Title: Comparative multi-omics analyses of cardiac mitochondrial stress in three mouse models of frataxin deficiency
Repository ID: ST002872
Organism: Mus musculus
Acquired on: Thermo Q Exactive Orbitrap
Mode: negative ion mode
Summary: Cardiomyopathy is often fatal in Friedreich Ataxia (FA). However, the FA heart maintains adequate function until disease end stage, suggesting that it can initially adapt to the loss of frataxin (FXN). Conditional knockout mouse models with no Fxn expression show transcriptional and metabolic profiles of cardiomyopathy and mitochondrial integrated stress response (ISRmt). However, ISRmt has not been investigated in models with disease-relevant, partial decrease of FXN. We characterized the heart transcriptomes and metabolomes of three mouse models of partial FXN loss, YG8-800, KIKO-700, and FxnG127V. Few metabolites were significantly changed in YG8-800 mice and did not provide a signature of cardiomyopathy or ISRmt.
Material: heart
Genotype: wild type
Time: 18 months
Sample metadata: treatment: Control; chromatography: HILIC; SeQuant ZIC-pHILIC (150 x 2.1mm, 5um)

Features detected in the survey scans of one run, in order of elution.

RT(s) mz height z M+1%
750 203.104 2.9e5 - -
750 416.051 2.3e5 1 15
750 421.039 5.3e4 - -
750 330.953 4.8e4 - -
750 366.974 4.2e4 - -
750 439.049 3.4e4 - -
750 182.010 3.4e4 - -
750 441.069 3.2e4 - -
750 177.048 2.7e4 - -
750 154.026 2.7e4 - -
750 171.030 2.5e4 - -
752 434.061 1.8e5 - -
752 545.982 1.7e5 - -
752 396.037 1.6e5 - -
752 432.045 1.2e5 - -
752 774.068 1.1e5 - -
752 193.035 6.7e4 - -
752 686.052 6.3e4 - -
752 341.004 5.0e4 - -
752 451.050 4.8e4 - -
752 331.007 4.6e4 - -
752 610.166 3.9e4 - -
752 115.051 2.5e4 - -
752 134.036 2.5e4 - -
753 449.054 1.6e5 - -
753 643.958 1.4e5 - -
753 290.034 1.3e5 - -
753 454.043 1.2e5 - -
753 484.053 1.2e5 - -
753 364.011 1.0e5 - -
753 421.006 5.0e4 - -
754 621.976 2.0e5 1 18
754 117.014 2.0e5 - -
754 189.052 1.7e5 - -
754 485.102 1.2e5 - -
754 719.953 6.8e4 - -
754 79.957 6.5e4 - -
754 96.959 4.9e4 - -
754 266.968 3.9e4 - -
754 273.008 3.7e4 - -
754 245.012 3.3e4 - -
754 241.217 2.4e4 - -
755 268.983 2.4e5 - -
755 326.989 2.3e5 - -
755 402.995 2.0e5 - -
755 542.995 9.1e4 - -
755 234.941 7.5e4 - -
755 242.047 6.4e4 - -
755 334.934 5.5e4 - -
755 640.972 4.3e4 - -
755 399.046 3.4e4 - -
757 236.957 1.9e5 - -
757 138.980 1.8e5 - -
757 298.069 1.2e5 - -
757 96.944 1.1e5 - -
757 218.946 8.8e4 - -
757 176.927 8.7e4 - -
757 117.055 6.5e4 - -
757 369.043 5.3e4 - -
757 168.030 5.0e4 - -
757 366.960 4.5e4 - -
757 117.005 4.5e4 - -
757 308.011 3.9e4 - -
757 161.036 3.4e4 - -
757 177.033 2.9e4 - -
757 180.030 2.8e4 - -
758 96.966 3.4e5 - -
758 96.995 1.8e5 - -
758 586.854 1.8e5 - -
758 195.020 1.3e5 - -
758 179.044 6.8e4 - -
758 193.017 5.1e4 - -
758 237.989 4.1e4 - -
758 238.981 3.8e4 - -
758 316.869 3.6e4 - -
758 159.005 3.4e4 - -
758 505.989 2.8e4 - -
759 158.925 2.5e5 - -
759 245.007 1.8e5 - -
759 96.994 1.6e5 - -
759 273.038 9.5e4 - -
759 96.974 8.2e4 - -
759 96.963 6.3e4 - -
759 184.986 5.7e4 - -
759 96.976 5.5e4 - -
759 397.889 5.1e4 - -
759 236.978 4.3e4 - -
759 187.001 3.4e4 - -
760 112.999 3.4e5 - -
760 420.021 2.7e5 - -
760 96.965 1.7e5 - -
760 190.966 8.4e4 - -
760 170.046 6.1e4 - -
760 254.034 4.7e4 - -
760 150.056 3.9e4 - -
760 173.082 3.6e4 - -
760 396.047 3.5e4 - -
760 189.031 2.8e4 - -
762 156.991 3.5e5 - -
762 122.025 2.0e5 - -
